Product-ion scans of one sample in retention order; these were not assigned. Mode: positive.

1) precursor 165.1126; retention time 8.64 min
# ProductMz	Rel. Int.
83.0586	102
84.0427	90
107.0523	57
119.9812	80
124.0881	999
125.0709	145
125.0895	72
147.0937	100
148.0915	131
165.1117	478

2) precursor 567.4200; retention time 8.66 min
# ProductMz	Rel. Int.
175.1333	636
215.1493	999
226.9505	949
233.1731	969
247.8402	737
282.2771	928
302.2080	818
310.3093	666
429.2877	696
565.3734	666

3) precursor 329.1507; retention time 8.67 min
# ProductMz	Rel. Int.
87.9790	553
90.9776	922
124.0823	507
148.0861	507
149.0543	446
154.1371	476
158.9659	661
207.1221	999
218.1774	461
237.1404	476

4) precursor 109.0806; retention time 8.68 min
# ProductMz	Rel. Int.
93.0453	999

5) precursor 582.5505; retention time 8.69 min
# ProductMz	Rel. Int.
252.2696	193
253.2730	127
253.9102	81
264.2731	999
265.2763	202
282.2807	129
564.4608	79
564.5350	535
565.5385	291
566.5445	81

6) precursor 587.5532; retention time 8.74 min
# ProductMz	Rel. Int.
117.0918	113
175.0334	45
186.1208	49
228.8206	77
247.8336	60
285.2844	43
343.1619	82
585.4881	67
585.5316	44
587.5471	999

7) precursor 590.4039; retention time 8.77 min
# ProductMz	Rel. Int.
81.0298	81
117.0910	116
186.1234	103
226.9582	91
273.1912	118
343.1677	88
587.5493	999
588.5544	591
588.8875	116
590.4025	636

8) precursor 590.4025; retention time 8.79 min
# ProductMz	Rel. Int.
81.0314	85
117.0926	215
186.1280	131
215.1457	52
247.8318	84
587.4423	53
587.5516	999
588.3868	120
588.5537	508
590.4022	955

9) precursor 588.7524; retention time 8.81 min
# ProductMz	Rel. Int.
81.0321	999
157.1034	402
175.1330	368
186.1246	992
244.1648	492
247.8315	402
267.1816	395
310.3107	340
343.1632	389
541.6770	465

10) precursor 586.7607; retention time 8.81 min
# ProductMz	Rel. Int.
81.0325	502
101.1012	289
117.0912	999
186.1232	999
233.0761	295
233.1740	371
244.1677	704
291.2242	377
302.2101	358
494.9057	308

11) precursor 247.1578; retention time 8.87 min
# ProductMz	Rel. Int.
107.9627	37
124.0875	999
125.0903	94
145.0983	43
148.0813	107
165.1150	29
174.1082	32
189.0784	29
219.1219	39
245.1845	85

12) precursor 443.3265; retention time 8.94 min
# ProductMz	Rel. Int.
90.9764	627
107.9666	666
184.8901	999
234.0206	529
258.0127	920
284.7672	686
295.8983	549
324.8007	529
369.1840	549
441.3211	666

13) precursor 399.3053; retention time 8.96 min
# ProductMz	Rel. Int.
89.0602	84
197.0829	61
234.0199	61
237.1185	54
261.0713	56
266.1000	73
282.8209	63
325.8676	58
333.8263	52
399.3070	999

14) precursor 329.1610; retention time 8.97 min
# ProductMz	Rel. Int.
90.9761	228
99.0787	81
123.0466	98
158.9622	154
161.0840	73
207.1221	125
263.9579	91
327.1546	245
327.2668	81
329.1567	999

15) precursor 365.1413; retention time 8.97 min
# ProductMz	Rel. Int.
80.9482	468
90.9754	978
135.1167	323
158.9625	999
159.1136	562
163.0062	333
184.8923	395
226.9513	853
363.1221	520
363.1743	375

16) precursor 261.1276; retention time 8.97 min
# ProductMz	Rel. Int.
90.9768	105
148.0080	70
158.9657	81
161.0443	84
185.1012	75
193.1194	78
205.1208	81
218.1477	73
259.1173	61
261.1309	999

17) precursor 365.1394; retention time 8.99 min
# ProductMz	Rel. Int.
90.9747	161
158.9619	143
161.0138	71
202.9089	143
226.9430	116
227.9665	74
305.1350	100
322.0695	85
363.2284	100
365.1383	999

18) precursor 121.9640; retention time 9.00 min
# ProductMz	Rel. Int.
82.0715	248
121.9609	999

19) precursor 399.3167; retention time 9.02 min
# ProductMz	Rel. Int.
123.0863	728
170.0322	687
177.0868	666
184.8938	999
190.8971	874
226.9568	687
230.0598	687
284.8136	957
353.2263	853
397.2897	937

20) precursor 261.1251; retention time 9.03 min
# ProductMz	Rel. Int.
90.9770	999
126.0255	296
158.9669	478
219.1107	281
221.1779	267
245.1041	338
248.1023	253
248.2103	281
251.9198	394

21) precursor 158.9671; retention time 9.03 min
# ProductMz	Rel. Int.
90.9770	999
102.0893	108
118.0524	72

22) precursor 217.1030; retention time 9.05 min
# ProductMz	Rel. Int.
80.9490	103
122.0998	40
146.0751	51
148.0971	61
158.9642	40
173.9898	42
176.0959	36
200.1295	38
217.1070	999

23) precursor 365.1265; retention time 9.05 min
# ProductMz	Rel. Int.
90.9781	999
158.9663	576
182.8994	482
184.8900	470
189.0297	364
226.9517	411
279.1562	399
302.8718	447
307.1542	376
321.9181	364

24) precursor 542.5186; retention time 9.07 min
# ProductMz	Rel. Int.
200.1256	134
216.9255	160
252.2720	210
270.2771	307
506.5080	190
524.4964	368
525.5093	167
525.5685	130
526.5205	170
542.5175	999

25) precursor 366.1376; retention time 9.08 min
# ProductMz	Rel. Int.
132.9882	381
146.0271	276
162.9936	276
181.0799	329
184.8902	999
235.1328	368
237.1030	342
240.1056	276
295.1064	329
305.1588	263

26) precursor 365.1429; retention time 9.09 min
# ProductMz	Rel. Int.
81.0698	161
87.0392	264
90.9768	387
158.9658	999
184.8863	245
226.9518	413
241.1152	155
252.8719	135
309.1486	187
318.9613	155

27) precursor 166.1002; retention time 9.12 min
# ProductMz	Rel. Int.
84.0467	61
107.0588	56
111.0909	15
124.0163	15
124.0874	689
125.0893	37
126.0767	15
148.0878	42
149.0901	16
166.0988	999

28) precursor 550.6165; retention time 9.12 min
# ProductMz	Rel. Int.
82.0662	639
87.0419	999
138.0648	524
184.8845	475
198.0899	688
201.1365	753
258.8717	475
298.3456	573
374.2941	491
406.9202	655

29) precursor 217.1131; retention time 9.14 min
# ProductMz	Rel. Int.
80.9445	690
82.9450	288
90.9787	999
148.0070	247
148.9128	278
174.1235	258
177.1207	206
199.0151	258
202.1413	268
215.1081	196

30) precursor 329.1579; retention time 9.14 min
# ProductMz	Rel. Int.
87.9776	46
90.9766	206
120.0018	46
148.0865	44
197.0254	54
201.0679	56
207.1230	103
310.3154	67
327.2156	62
329.1556	999

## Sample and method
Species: Homo sapiens
Instrument: impact
Study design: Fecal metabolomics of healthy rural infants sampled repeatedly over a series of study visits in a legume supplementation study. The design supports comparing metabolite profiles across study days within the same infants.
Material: feces
Method: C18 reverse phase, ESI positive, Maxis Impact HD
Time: day 0
Extract: ethanol-water (9:1)
Clinical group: healthy
Project: Malawi Legume Study
